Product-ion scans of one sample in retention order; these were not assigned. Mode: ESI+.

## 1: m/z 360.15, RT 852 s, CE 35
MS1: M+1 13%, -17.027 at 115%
> 50 %: 342.8806
4–15 %: 324.8437

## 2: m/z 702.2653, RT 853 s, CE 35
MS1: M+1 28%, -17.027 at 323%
> 50 %: 360.0083

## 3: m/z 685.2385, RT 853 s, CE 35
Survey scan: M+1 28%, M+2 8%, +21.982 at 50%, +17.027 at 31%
> 50 %: 383.2784, 649.6874, 668.0040
15–50 %: 237.1572, 344.0503, 435.2829
4–15 %: 386.8381

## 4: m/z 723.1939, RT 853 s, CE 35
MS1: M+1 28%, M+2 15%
> 50 %: 262.7393, 382.1876, 706.1411
15–50 %: 381.0932

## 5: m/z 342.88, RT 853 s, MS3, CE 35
> 50 %: 324.9516
4–15 %: 91.3068, 127.4826, 144.4011, 163.0602, 306.8517

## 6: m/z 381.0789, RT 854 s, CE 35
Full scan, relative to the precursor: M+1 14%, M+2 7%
> 50 %: 283.1833, 362.3822, 363.0841
15–50 %: 321.0465

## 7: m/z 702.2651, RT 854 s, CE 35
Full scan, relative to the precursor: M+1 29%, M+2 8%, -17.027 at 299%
> 50 %: 539.9334, 663.7294
15–50 %: 521.9883, 606.1152, 616.7779

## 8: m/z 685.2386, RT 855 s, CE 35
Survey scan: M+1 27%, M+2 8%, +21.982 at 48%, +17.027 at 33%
> 50 %: 344.0140, 493.8989
15–50 %: 325.2922, 343.0211, 488.3453, 544.2838, 588.1777, 650.2431, 667.8771
4–15 %: 387.3920, 486.5778, 523.8398, 613.8959, 667.1809

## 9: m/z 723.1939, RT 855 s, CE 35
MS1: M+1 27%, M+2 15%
> 50 %: 336.6640, 382.0309
15–50 %: 380.9701

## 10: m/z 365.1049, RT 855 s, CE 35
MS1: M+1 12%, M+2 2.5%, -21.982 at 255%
> 50 %: 305.1270, 347.1878
15–50 %: 203.0655
4–15 %: 184.9050
≤ 4 %: 245.0713, 306.1367

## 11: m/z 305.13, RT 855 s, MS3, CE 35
> 50 %: 245.1462
15–50 %: 185.0484
4–15 %: 203.0516, 275.1509, 287.2571

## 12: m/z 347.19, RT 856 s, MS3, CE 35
> 50 %: 185.0753, 287.2594, 317.2332, 329.0254
15–50 %: 202.7476, 233.2249, 284.8780
4–15 %: 203.3717

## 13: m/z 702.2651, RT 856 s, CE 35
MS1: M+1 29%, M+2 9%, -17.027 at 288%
> 50 %: 560.1586
15–50 %: 408.4939, 683.7291, 684.7571

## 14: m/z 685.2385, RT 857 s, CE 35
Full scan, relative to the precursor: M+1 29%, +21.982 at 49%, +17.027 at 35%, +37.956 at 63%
> 50 %: 342.9150, 343.8223, 574.1578, 626.1019, 667.8862
15–50 %: 325.9228, 493.6600, 494.3541, 541.9916
4–15 %: 429.3090, 434.9036, 566.1389, 649.6155

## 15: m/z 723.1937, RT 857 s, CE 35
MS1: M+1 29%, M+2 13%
> 50 %: 381.2601, 382.0732, 626.1076
15–50 %: 674.7751
4–15 %: 536.3370

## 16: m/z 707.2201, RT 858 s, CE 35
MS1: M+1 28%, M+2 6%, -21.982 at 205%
> 50 %: 365.1705, 366.2107

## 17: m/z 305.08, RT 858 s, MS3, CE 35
> 50 %: 245.1624
4–15 %: 185.0342, 287.1114

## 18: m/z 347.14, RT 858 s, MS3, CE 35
> 50 %: 185.0182, 203.0417, 317.1535
15–50 %: 287.5412, 319.4075

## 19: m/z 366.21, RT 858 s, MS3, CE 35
> 50 %: 348.1089
15–50 %: 304.9213, 305.5536, 306.2229
4–15 %: 203.1496, 204.0433, 222.1591, 326.2682

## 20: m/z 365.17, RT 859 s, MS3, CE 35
> 50 %: 305.1337, 306.2555
15–50 %: 202.7791, 347.3033, 348.2404
4–15 %: 101.7390, 204.1550
≤ 4 %: 335.8957

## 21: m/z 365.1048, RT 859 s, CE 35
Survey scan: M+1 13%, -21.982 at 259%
> 50 %: 305.1317, 347.2188
4–15 %: 184.8793, 203.1262, 245.2004

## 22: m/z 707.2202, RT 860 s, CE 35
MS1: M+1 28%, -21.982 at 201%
> 50 %: 365.2380, 366.2264

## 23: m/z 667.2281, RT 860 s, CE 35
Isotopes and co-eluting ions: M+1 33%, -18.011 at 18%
> 50 %: 648.8931
15–50 %: 324.2743, 324.9729, 486.9510
4–15 %: 648.0212

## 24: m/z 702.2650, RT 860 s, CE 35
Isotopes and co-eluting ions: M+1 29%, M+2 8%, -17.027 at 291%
> 50 %: 511.5287, 622.1852
15–50 %: 324.9929

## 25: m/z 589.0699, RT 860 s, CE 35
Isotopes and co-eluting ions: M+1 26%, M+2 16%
> 50 %: 397.0134
15–50 %: 276.9776, 336.9139, 571.1080
4–15 %: 331.1394, 348.8533, 379.1072, 427.0536, 469.2382, 528.9728
≤ 4 %: 553.0681

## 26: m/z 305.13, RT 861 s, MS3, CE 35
> 50 %: 245.1308
4–15 %: 185.0914
≤ 4 %: 275.1124

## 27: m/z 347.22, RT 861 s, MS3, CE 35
> 50 %: 185.1126, 317.1586
15–50 %: 299.2275, 329.0942
4–15 %: 203.1754, 231.1871, 257.3159, 270.9730, 318.7661

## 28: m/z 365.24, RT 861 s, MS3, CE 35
> 50 %: 305.1841, 347.2163
15–50 %: 348.1125
4–15 %: 185.1474, 203.0281, 306.2051

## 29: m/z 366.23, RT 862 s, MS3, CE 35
> 50 %: 305.2613, 306.0537, 348.2825
4–15 %: 204.2460, 245.1215, 245.9992, 306.6705
≤ 4 %: 203.0081

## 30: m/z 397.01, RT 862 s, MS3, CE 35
> 50 %: 331.0348, 336.9036
15–50 %: 277.0282, 349.0436
4–15 %: 228.8480, 288.6095, 306.9011, 318.5184, 319.1339, 378.9818

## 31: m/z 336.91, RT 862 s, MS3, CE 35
> 50 %: 277.0577

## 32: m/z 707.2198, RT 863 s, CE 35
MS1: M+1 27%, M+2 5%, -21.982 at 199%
> 50 %: 365.2421, 366.2651

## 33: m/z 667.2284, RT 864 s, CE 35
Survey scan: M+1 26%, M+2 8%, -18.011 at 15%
> 50 %: 649.0223
15–50 %: 486.8738, 505.2256, 569.3460, 636.0057
4–15 %: 365.3868, 602.4961
≤ 4 %: 227.2822

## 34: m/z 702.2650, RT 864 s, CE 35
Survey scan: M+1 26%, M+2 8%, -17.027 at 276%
> 50 %: 386.9421

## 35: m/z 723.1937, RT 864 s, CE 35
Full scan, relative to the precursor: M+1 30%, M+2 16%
> 50 %: 381.1962, 472.8585, 544.9014, 627.3128
15–50 %: 381.8727, 382.9526, 533.2772, 608.8077

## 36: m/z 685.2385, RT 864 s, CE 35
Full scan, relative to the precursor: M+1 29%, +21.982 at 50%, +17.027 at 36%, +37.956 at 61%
> 50 %: 588.9307
15–50 %: 365.1720, 494.7427, 589.5437
4–15 %: 306.7169, 325.1514, 489.0173, 493.7737, 642.8346

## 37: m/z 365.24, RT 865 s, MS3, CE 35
> 50 %: 305.0891, 347.2006
15–50 %: 202.8497, 306.1631, 348.2335
4–15 %: 182.8513, 184.9207, 204.0375, 288.0615

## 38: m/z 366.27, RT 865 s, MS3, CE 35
> 50 %: 305.2556, 306.3301, 348.0928
15–50 %: 203.0123

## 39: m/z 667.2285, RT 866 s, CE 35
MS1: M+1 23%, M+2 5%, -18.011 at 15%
> 50 %: 325.0211, 486.3008, 649.0111
15–50 %: 343.1334, 487.3007
4–15 %: 306.9213, 505.1305, 547.0311

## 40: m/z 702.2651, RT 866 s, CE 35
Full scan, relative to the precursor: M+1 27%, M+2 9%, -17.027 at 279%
> 50 %: 498.7351, 505.1187, 665.4811

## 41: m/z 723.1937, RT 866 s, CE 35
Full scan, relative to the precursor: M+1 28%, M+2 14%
> 50 %: 383.2280, 532.9684, 626.8220
15–50 %: 382.2133, 498.3568, 605.5146
4–15 %: 412.9722, 567.1111, 627.5413, 631.4969, 687.0645

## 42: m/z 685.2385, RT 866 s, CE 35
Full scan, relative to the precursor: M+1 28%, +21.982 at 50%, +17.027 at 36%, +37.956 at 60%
> 50 %: 589.1321
15–50 %: 668.8252
4–15 %: 495.2333, 650.7780
≤ 4 %: 506.9751

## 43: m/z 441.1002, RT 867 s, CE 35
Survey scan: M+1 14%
> 50 %: 325.0321, 343.0401, 423.0284
15–50 %: 394.8889, 405.1396, 409.0449
4–15 %: 279.3006, 306.7843, 335.0020, 365.2251, 377.1761, 378.9084, 396.8832, 421.1833

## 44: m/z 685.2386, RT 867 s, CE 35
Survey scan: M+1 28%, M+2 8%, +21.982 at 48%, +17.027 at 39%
> 50 %: 324.8583, 342.8161, 504.9658, 648.8395, 666.9427
15–50 %: 486.2293, 487.5262, 504.1202, 613.0835

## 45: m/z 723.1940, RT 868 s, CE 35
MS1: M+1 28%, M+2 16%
> 50 %: 382.4413, 627.0916
15–50 %: 383.2831, 533.1613, 602.3968
4–15 %: 495.5403, 609.1691, 706.9656

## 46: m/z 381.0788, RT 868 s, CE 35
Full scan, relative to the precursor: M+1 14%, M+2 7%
> 50 %: 338.0297, 364.0785
15–50 %: 230.1217, 363.2787

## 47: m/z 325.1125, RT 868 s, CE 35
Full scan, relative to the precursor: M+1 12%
> 50 %: 268.1461, 269.2598
15–50 %: 162.8753
4–15 %: 288.7808, 306.8429

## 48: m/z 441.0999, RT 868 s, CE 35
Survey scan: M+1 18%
> 50 %: 342.9025, 423.0581
15–50 %: 379.0290, 395.0723
4–15 %: 273.1672, 315.1092, 325.2598, 334.9391, 361.2039, 365.1303, 367.8064, 387.2927, 391.2926, 404.9359

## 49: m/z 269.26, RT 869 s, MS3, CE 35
> 50 %: 213.0595
15–50 %: 212.1263
4–15 %: 253.1785

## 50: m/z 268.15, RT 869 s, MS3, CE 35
> 50 %: 212.1170

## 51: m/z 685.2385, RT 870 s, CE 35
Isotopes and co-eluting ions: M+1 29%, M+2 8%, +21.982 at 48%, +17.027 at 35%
> 50 %: 342.9278, 666.8463
15–50 %: 324.8253, 486.6885, 648.5144, 649.1290
4–15 %: 270.9889, 309.9037, 342.0989, 474.9221, 504.8433, 576.7991, 606.1144, 631.1776

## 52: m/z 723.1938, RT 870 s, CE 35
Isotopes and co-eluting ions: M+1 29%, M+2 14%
> 50 %: 381.2054
≤ 4 %: 492.1428, 505.0703, 625.0189

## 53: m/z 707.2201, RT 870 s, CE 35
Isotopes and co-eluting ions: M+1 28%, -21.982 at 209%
> 50 %: 365.1785

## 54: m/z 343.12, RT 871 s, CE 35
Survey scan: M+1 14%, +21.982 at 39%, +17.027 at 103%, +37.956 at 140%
> 50 %: 324.9302
4–15 %: 162.9287

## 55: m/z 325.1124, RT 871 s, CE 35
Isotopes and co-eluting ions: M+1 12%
> 50 %: 268.1600, 269.2388
4–15 %: 162.9786, 288.8940
≤ 4 %: 212.1381

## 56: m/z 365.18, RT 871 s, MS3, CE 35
> 50 %: 305.1375, 347.2180
15–50 %: 203.1040
4–15 %: 185.1320, 245.1277

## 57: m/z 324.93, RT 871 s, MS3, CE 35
> 50 %: 162.9555, 307.2122
15–50 %: 270.8986

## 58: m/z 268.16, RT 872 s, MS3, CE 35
> 50 %: 212.1366
4–15 %: 252.2204

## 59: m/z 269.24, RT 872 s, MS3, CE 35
> 50 %: 213.0906
15–50 %: 212.1176
4–15 %: 253.3684

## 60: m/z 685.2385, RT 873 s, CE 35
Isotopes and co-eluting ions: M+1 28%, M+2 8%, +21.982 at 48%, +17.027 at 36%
> 50 %: 343.0610, 666.8306
15–50 %: 648.7416, 665.6016
4–15 %: 271.1743, 307.0140, 324.6966, 504.9088, 612.8395, 625.0851
≤ 4 %: 487.0917, 493.2813

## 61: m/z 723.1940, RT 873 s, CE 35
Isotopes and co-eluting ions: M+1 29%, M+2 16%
> 50 %: 381.2115

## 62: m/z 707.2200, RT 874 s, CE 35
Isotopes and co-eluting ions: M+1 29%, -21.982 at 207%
> 50 %: 365.1798

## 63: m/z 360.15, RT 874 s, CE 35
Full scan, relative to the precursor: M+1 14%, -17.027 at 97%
> 50 %: 342.9259
4–15 %: 324.8978

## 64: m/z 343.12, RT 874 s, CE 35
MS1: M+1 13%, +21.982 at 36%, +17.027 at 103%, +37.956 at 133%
> 50 %: 324.8681
15–50 %: 162.9252
4–15 %: 180.9564, 271.1183, 306.8684
≤ 4 %: 285.9548, 288.7214

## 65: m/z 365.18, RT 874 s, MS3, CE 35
> 50 %: 305.1770, 347.2293
15–50 %: 203.1071
4–15 %: 184.9542
≤ 4 %: 245.1751

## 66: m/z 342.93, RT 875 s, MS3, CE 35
> 50 %: 306.6243, 324.9562

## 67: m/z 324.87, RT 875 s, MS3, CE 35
> 50 %: 123.5994, 297.0269

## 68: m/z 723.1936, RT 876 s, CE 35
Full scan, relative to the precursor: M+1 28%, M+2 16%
> 50 %: 381.1102
4–15 %: 677.0908

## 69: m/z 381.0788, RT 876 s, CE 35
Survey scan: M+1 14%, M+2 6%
> 50 %: 249.0193, 363.0438

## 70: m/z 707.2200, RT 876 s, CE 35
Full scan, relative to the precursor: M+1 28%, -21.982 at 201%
> 50 %: 365.2360

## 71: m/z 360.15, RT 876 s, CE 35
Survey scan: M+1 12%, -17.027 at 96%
> 50 %: 343.0100
4–15 %: 324.7942, 342.3480

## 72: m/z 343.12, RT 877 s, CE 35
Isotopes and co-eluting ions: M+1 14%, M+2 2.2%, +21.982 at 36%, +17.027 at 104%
> 50 %: 325.0159
15–50 %: 162.7981
4–15 %: 306.8231, 324.3451

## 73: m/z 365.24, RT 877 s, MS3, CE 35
> 50 %: 305.1709, 347.1956
4–15 %: 184.9771, 203.0877

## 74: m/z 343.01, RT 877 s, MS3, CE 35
> 50 %: 324.8370

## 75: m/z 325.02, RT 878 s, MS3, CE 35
> 50 %: 162.8859

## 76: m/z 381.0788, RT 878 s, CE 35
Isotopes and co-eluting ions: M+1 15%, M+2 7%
> 50 %: 249.0578, 349.2948
15–50 %: 337.3096
4–15 %: 369.8050

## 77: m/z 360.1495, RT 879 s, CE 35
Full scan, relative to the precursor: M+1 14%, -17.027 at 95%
> 50 %: 342.9430
4–15 %: 324.8356

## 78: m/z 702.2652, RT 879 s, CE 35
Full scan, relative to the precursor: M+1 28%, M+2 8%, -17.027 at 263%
> 50 %: 325.7168
15–50 %: 271.1736, 429.2166, 589.2865, 685.3903

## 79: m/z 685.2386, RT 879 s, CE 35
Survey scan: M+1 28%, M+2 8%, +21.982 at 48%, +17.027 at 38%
> 50 %: 494.1227, 667.8961
15–50 %: 325.2407, 343.2165, 431.1091, 487.8597, 588.1538
4–15 %: 326.2179, 343.8410, 375.1525, 386.8898, 514.9936, 544.1174, 601.8548

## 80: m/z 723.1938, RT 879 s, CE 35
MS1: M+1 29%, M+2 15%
> 50 %: 382.2188, 397.8982
15–50 %: 381.2513, 386.0049, 434.2653, 492.7492, 543.0698, 643.1464, 647.8265, 706.0391
4–15 %: 235.1272, 533.8577

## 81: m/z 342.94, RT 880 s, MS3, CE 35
> 50 %: 325.1005
15–50 %: 144.9165
4–15 %: 162.6920

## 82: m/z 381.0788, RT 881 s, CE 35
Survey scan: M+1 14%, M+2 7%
> 50 %: 321.1196
15–50 %: 248.9143, 298.2014, 344.7321, 363.3329

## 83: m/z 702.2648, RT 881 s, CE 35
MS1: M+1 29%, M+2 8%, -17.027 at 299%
> 50 %: 259.9100, 586.5487, 666.6440

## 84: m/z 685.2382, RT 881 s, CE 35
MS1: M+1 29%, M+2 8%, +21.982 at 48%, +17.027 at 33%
> 50 %: 493.9952, 588.5815
15–50 %: 301.0444, 342.4228, 343.3578, 371.3204, 450.0367, 505.8704, 512.4081, 667.9061
4–15 %: 363.0890, 451.1940, 565.9729, 613.9419

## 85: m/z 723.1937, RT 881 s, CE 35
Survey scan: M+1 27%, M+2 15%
> 50 %: 527.3884

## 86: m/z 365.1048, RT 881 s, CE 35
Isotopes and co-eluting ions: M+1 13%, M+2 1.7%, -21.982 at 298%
> 50 %: 305.1819, 347.1228
15–50 %: 203.0937
4–15 %: 245.1133

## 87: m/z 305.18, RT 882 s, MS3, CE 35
> 50 %: 245.0944
4–15 %: 287.0646
≤ 4 %: 275.0653

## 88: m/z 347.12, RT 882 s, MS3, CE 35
> 50 %: 185.1596, 203.2637, 317.1833, 329.1255
15–50 %: 258.8741

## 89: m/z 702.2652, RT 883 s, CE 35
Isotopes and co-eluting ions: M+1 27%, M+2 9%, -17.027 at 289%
> 50 %: 485.4988, 530.1243, 654.7766, 685.4956
15–50 %: 345.0058, 370.9508

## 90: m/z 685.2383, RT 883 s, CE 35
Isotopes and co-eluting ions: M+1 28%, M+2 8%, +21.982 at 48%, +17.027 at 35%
> 50 %: 229.7422, 325.9908, 434.9590, 486.8344, 504.6526, 585.4943, 667.9250
15–50 %: 325.1885, 343.3043, 429.9077, 506.0367, 543.9719

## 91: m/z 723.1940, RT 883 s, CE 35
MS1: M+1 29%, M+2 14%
> 50 %: 381.1200, 382.1319, 626.2283
15–50 %: 416.0789, 531.9032, 567.1188, 625.4742

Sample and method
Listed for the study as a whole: food metagenome, blank sample
Instrument: LTQ-FT (Thermo Fisher Scientific)
Sample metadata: food: Liquid milk; organism: food metagenome
Study: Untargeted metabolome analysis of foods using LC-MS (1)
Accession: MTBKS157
